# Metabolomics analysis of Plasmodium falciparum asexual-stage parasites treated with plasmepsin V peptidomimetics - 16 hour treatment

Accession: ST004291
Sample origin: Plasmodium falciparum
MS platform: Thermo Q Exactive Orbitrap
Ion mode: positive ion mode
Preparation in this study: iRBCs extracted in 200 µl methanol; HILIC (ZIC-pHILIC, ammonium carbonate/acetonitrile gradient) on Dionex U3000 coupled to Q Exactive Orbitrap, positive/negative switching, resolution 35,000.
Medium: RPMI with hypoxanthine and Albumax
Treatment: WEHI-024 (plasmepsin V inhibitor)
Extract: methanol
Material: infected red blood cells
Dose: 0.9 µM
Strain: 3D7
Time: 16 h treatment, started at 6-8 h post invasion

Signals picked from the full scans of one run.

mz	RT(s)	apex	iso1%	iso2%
358.244	857	3.7e5	-	-
277.229	857	3.0e5	-	-
413.288	857	2.4e5	-	-
91.058	857	1.5e5	-	-
422.106	857	1.5e5	-	-
697.537	857	1.5e5	-	-
262.758	857	8.7e4	-	-
316.146	857	5.7e4	-	-
184.095	858	3.6e5	-	-
121.069	858	1.5e5	-	-
132.100	859	3.6e5	-	-
227.677	859	2.6e5	-	-
336.690	859	1.4e5	-	-
349.766	859	1.2e5	-	-
206.055	860	1.8e5	-	-
367.139	860	1.6e5	-	-
156.054	860	1.3e5	-	-
90.052	860	6.5e4	-	-
85.064	860	3.6e4	-	-
184.008	861	2.2e5	-	-
98.984	861	1.6e5	-	-
195.977	861	1.3e5	-	-
295.961	861	1.2e5	-	-
212.085	861	7.7e4	-	-
110.071	861	3.4e5	-	-
184.141	861	2.4e5	-	-
259.985	861	1.8e5	-	-
340.301	861	1.1e5	-	-
285.240	862	9.5e4	-	-
124.999	863	2.4e5	-	-
86.096	863	1.2e5	-	-
250.118	863	9.5e4	-	-
166.050	864	2.6e5	-	-
616.175	864	1.5e5	-	-
100.112	864	1.2e5	-	-
157.074	865	2.0e5	-	-
237.108	865	7.5e4	-	-
146.165	865	5.1e4	-	-
151.096	865	4.3e4	-	-
173.081	865	4.1e4	-	-
306.129	866	8.5e4	-	-
146.980	866	8.1e4	-	-
156.059	866	5.4e4	-	-
300.204	867	8.2e4	-	-
184.042	868	3.7e5	-	-
373.233	868	8.3e4	-	-
497.199	868	6.7e4	-	-
148.040	869	1.1e5	-	-
189.123	869	1.0e5	-	-
301.043	869	7.4e4	-	-
156.090	870	9.3e4	-	-
452.700	870	6.8e4	-	-
838.610	870	6.6e4	-	-
195.036	870	6.2e4	-	-
158.081	870	6.0e4	-	-
599.401	870	5.2e4	-	-
232.091	871	1.7e5	-	-
263.087	871	1.4e5	-	-
270.118	871	8.8e4	-	-
148.070	871	8.8e4	-	-
156.101	871	7.7e4	-	-
268.104	871	7.4e4	-	-
245.186	871	6.8e4	-	-
212.068	871	4.8e4	-	-
186.106	872	2.3e5	-	-
279.047	872	1.4e5	-	-
192.138	872	1.3e5	-	-
561.796	872	6.9e4	-	-
740.653	872	6.2e4	-	-
204.005	872	6.1e4	-	-
452.359	872	5.9e4	-	-
400.243	872	5.8e4	-	-
470.144	872	5.3e4	-	-
456.351	872	5.1e4	-	-
247.166	872	5.0e4	-	-
440.786	872	4.7e4	-	-
342.265	872	4.6e4	-	-
384.114	873	1.1e5	-	-
149.058	873	1.1e5	-	-
195.122	873	9.2e4	-	-
148.044	873	7.8e4	-	-
430.229	873	7.4e4	-	-
319.893	873	4.5e4	-	-
317.894	874	1.9e5	-	-
215.618	874	1.4e5	-	-
163.060	874	1.2e5	-	-
167.034	874	1.1e5	-	-
256.982	874	9.6e4	-	-
209.068	874	9.2e4	-	-
323.144	874	9.2e4	-	-
148.107	874	7.1e4	-	-
351.068	874	6.7e4	-	-
148.014	874	3.8e4	-	-
239.139	874	3.7e4	-	-
100.112	875	1.1e5	-	-
243.980	875	7.4e4	-	-
160.181	875	6.8e4	-	-
218.110	875	4.2e4	-	-
679.570	875	4.0e4	-	-
361.883	876	1.1e5	-	-
213.177	876	6.6e4	-	-
219.004	876	6.1e4	-	-
150.026	876	3.6e4	-	-
102.055	877	3.6e5	-	-
661.752	877	1.4e5	-	-
446.936	877	1.3e5	-	-
263.926	877	1.2e5	-	-
399.839	877	9.6e4	-	-
316.150	877	8.5e4	-	-
584.848	877	7.6e4	-	-
861.662	877	7.1e4	-	-
761.706	878	9.3e4	-	-
484.893	878	8.2e4	-	-
472.376	878	8.2e4	-	-
784.757	878	8.1e4	-	-
684.803	878	7.4e4	-	-
699.707	878	3.7e4	-	-
335.063	879	2.9e5	-	-
357.282	879	9.3e4	-	-
719.467	879	8.6e4	-	-
435.334	879	7.8e4	-	-
97.991	879	4.5e4	-	-
251.054	880	2.8e5	-	-
302.564	880	1.0e5	-	-
225.970	880	1.0e5	-	-
461.839	880	8.7e4	-	-
180.871	880	4.0e4	-	-
274.103	880	2.9e5	-	-
285.240	880	8.7e4	-	-
284.222	880	5.0e4	-	-
617.178	880	4.4e4	-	-
310.113	880	3.7e4	-	-
146.092	881	2.4e5	-	-
85.028	881	7.9e4	-	-
252.048	882	3.5e5	-	-
343.306	882	1.5e5	-	-
176.868	882	6.7e4	-	-
340.829	882	5.0e4	-	-
130.041	883	2.9e5	-	-
168.005	883	1.3e5	-	-
264.119	883	4.2e4	-	-
131.047	884	1.7e5	-	-
167.022	885	3.8e5	-	-
341.763	886	3.9e5	-	-
130.032	886	3.5e5	-	-
681.516	886	2.6e5	-	-
130.069	886	2.5e5	-	-
130.063	886	2.3e5	-	-
130.010	886	1.7e5	-	-
398.324	886	5.2e4	-	-
233.035	887	1.9e5	-	-
522.856	887	6.2e4	-	-
171.076	888	1.5e5	-	-
360.899	888	1.2e5	-	-
224.986	889	2.2e5	-	-
322.944	889	1.7e5	-	-
407.012	889	1.2e5	-	-
434.075	889	7.5e4	-	-
262.942	889	5.4e4	-	-
722.767	889	5.2e4	-	-
398.855	889	4.5e4	-	-
413.288	890	2.0e5	-	-
718.469	890	2.0e5	-	-
293.145	890	1.8e5	-	-
358.164	890	1.8e5	-	-
131.047	890	1.3e5	-	-
147.027	891	3.9e5	-	-
130.088	891	1.6e5	-	-
422.900	891	1.4e5	-	-
85.048	891	1.4e5	-	-
160.901	891	1.2e5	-	-
130.036	892	1.7e5	-	-
195.079	892	1.2e5	-	-
185.024	892	5.4e4	-	-
492.302	893	2.2e5	44	-
147.050	894	2.4e5	-	-
88.076	896	3.6e4	-	-
245.061	897	2.9e5	23	-
489.114	897	2.6e5	-	-
719.466	897	8.2e4	-	-
378.070	897	8.0e4	-	-
413.790	897	7.8e4	-	-
340.203	897	6.9e4	-	-
112.050	897	4.0e4	-	-
747.690	897	3.7e4	-	-
100.112	897	1.2e5	-	-
302.564	897	7.7e4	-	-
462.348	897	7.0e4	-	-
739.653	897	6.9e4	-	-
285.155	897	6.7e4	-	-
173.021	898	2.3e5	-	-
209.956	898	2.0e5	-	-
248.932	898	1.3e5	-	-
286.888	898	7.9e4	-	-
470.404	898	3.7e4	-	-
86.060	899	2.5e5	-	-
171.149	899	1.2e5	-	-
210.977	899	1.1e5	-	-
302.134	899	8.2e4	-	-
349.765	899	7.6e4	-	-
172.000	899	7.6e4	-	-
827.586	899	6.2e4	-	-
469.028	899	6.1e4	-	-
398.324	899	5.6e4	-	-
431.072	900	1.9e5	-	-
250.118	900	1.1e5	-	-
247.912	900	1.1e5	-	-
647.736	900	6.5e4	-	-
300.204	900	6.0e4	-	-
303.878	900	5.7e4	-	-
150.027	900	5.3e4	-	-
472.376	902	7.1e4	-	-
188.103	902	4.3e4	-	-
90.055	902	4.0e4	-	-
185.077	903	6.8e4	-	-
144.982	904	1.6e5	-	-
142.026	904	1.3e5	-	-
229.181	904	1.0e5	-	-
315.158	904	9.4e4	-	-
212.074	904	6.0e4	-	-
132.065	904	5.0e4	-	-
497.336	904	4.2e4	-	-
336.047	905	2.3e5	10	-
118.086	905	2.1e5	-	-
375.198	905	7.8e4	-	-
374.003	905	4.5e4	-	-
209.165	906	1.2e5	-	-
110.071	906	9.6e4	-	-
614.653	906	6.7e4	-	-
244.201	906	6.2e4	-	-
122.586	906	5.7e4	-	-
330.238	906	4.2e4	-	-
222.029	907	1.1e5	-	-
616.174	907	9.7e4	-	-
203.114	907	7.3e4	-	-
285.241	907	7.2e4	-	-
175.119	907	4.6e4	-	-
815.696	907	3.8e4	-	-
251.164	908	7.6e4	-	-
909.564	908	6.2e4	-	-
408.885	908	5.7e4	-	-
213.177	908	4.7e4	-	-
877.566	909	8.6e4	-	-
340.302	909	7.9e4	-	-
342.265	909	5.1e4	-	-
130.966	909	5.0e4	-	-
889.586	909	4.5e4	-	-
279.047	910	1.9e5	-	-
246.116	910	1.9e5	-	-
341.193	910	6.9e4	-	-
146.165	910	6.7e4	-	-
680.650	910	4.9e4	-	-
194.084	910	4.8e4	-	-
199.169	910	4.4e4	-	-
229.088	910	4.3e4	-	-
258.118	910	4.3e4	-	-
317.114	910	4.0e4	-	-
508.841	910	3.7e4	-	-
87.055	911	1.0e5	-	-
116.034	911	9.8e4	-	-
245.169	911	8.7e4	-	-
245.186	911	7.2e4	-	-
318.176	911	6.7e4	-	-
157.074	911	6.2e4	-	-
247.166	911	6.1e4	-	-
205.082	911	6.0e4	-	-
346.884	911	6.0e4	-	-
157.170	911	5.4e4	-	-
126.022	911	3.7e4	-	-
308.928	911	3.5e4	-	-
246.928	912	1.5e5	-	-
167.034	912	9.3e4	-	-
296.116	912	5.2e4	-	-
186.123	912	3.9e4	-	-
646.043	913	6.0e4	-	-
472.321	913	5.7e4	-	-
309.093	913	5.2e4	-	-
288.155	913	4.9e4	-	-
599.400	913	4.6e4	-	-
304.248	913	3.9e4	-	-
683.998	913	3.7e4	-	-
758.631	914	9.1e4	-	-
1008.520	915	6.2e4	-	-
959.542	915	5.6e4	-	-
957.542	915	3.8e4	-	-
96.928	916	2.5e5	-	-
428.036	916	1.7e5	-	-
255.062	916	6.9e4	-	-
329.005	916	5.3e4	-	-
298.813	916	5.2e4	-	-
412.795	916	4.1e4	-	-
281.063	916	1.8e5	-	-
658.676	916	6.3e4	-	-
360.739	916	6.0e4	-	-
243.107	916	4.4e4	-	-
788.629	916	4.0e4	-	-
746.610	916	3.9e4	-	-
841.611	916	3.9e4	-	-
980.520	916	3.6e4	-	-
273.073	917	7.0e4	-	-
916.520	917	6.0e4	-	-
659.677	917	5.8e4	-	-
177.091	917	5.0e4	-	-
928.544	917	4.2e4	-	-
227.114	917	4.1e4	-	-
465.992	918	8.3e4	-	-
608.088	918	7.2e4	-	-
719.468	918	7.2e4	-	-
958.543	918	6.6e4	-	-
657.677	918	6.3e4	-	-
1078.475	918	5.5e4	-	-
421.173	918	5.2e4	-	-
909.563	918	5.2e4	-	-
828.587	918	5.1e4	-	-
859.586	918	5.1e4	-	-
216.063	918	4.9e4	-	-
595.678	918	3.8e4	-	-
212.116	918	3.7e4	-	-
989.544	918	3.6e4	-	-
639.702	919	6.2e4	-	-
222.112	919	5.7e4	-	-
336.948	919	5.4e4	-	-
946.524	919	4.1e4	-	-
333.146	920	1.1e5	-	-
842.607	920	6.2e4	-	-
1058.498	920	4.8e4	-	-
552.654	920	4.8e4	-	-
263.052	920	4.8e4	-	-
212.074	920	4.2e4	-	-
278.063	920	4.0e4	-	-
960.544	920	3.5e4	-	-
349.054	921	2.3e5	-	-
387.010	921	2.1e5	-	-
740.654	921	1.9e5	-	-
298.993	921	7.8e4	-	-
1010.516	921	3.9e4	-	-
138.919	922	3.1e5	-	-
380.784	922	6.2e4	-	-
243.026	922	6.0e4	-	-
816.565	922	5.6e4	-	-
266.135	922	5.1e4	-	-
1076.476	922	5.0e4	-	-
151.032	922	4.4e4	-	-
590.611	922	4.1e4	-	-
826.587	922	4.0e4	-	-
607.700	922	3.9e4	-	-
739.656	923	6.8e4	-	-
927.544	923	5.9e4	-	-
789.631	923	5.9e4	62	-
1178.430	923	5.5e4	-	-
752.565	923	4.0e4	-	-
1176.437	923	4.0e4	-	-
780.608	923	3.7e4	-	-
240.874	923	3.6e4	-	-
807.610	924	6.7e4	-	-
424.966	924	6.5e4	-	-
318.784	924	5.0e4	-	-
695.633	924	3.9e4	-	-
503.948	924	3.8e4	-	-
96.928	925	2.3e5	-	-
876.567	925	1.6e5	-	-
540.742	925	1.4e5	-	-
726.632	925	6.9e4	-	-
759.630	925	6.2e4	-	-
442.784	925	4.7e4	-	-
137.046	925	4.5e4	-	-
776.611	926	2.0e5	37	-
1040.524	926	7.0e4	-	-
302.565	926	6.8e4	-	-
857.588	926	6.4e4	-	-
557.722	926	6.0e4	-	-
516.698	926	5.3e4	-	-
880.564	926	4.4e4	-	-
1108.476	926	4.4e4	100	-
429.240	926	3.8e4	-	-
440.786	927	2.0e5	-	-
840.609	927	2.0e5	-	-
212.085	927	5.4e4	-	-
340.203	927	4.6e4	-	-
208.961	927	3.5e4	-	-
808.610	928	9.2e4	-	-
378.716	928	8.1e4	-	-
246.917	928	6.2e4	-	-
453.277	928	6.0e4	-	-
285.241	928	6.0e4	-	-
939.566	928	5.7e4	-	-
247.166	928	5.2e4	-	-
171.005	928	4.1e4	-	-
112.931	928	3.9e4	-	-
476.743	929	3.9e5	-	-
858.587	929	9.1e4	-	-
454.697	929	8.5e4	-	-
1038.521	929	6.1e4	-	-
626.677	929	4.9e4	-	-
309.129	929	4.7e4	-	-
132.102	929	4.4e4	-	-
230.248	929	4.3e4	-	-
689.676	929	3.7e4	-	-
307.009	929	3.7e4	-	-
478.742	930	1.9e5	-	-
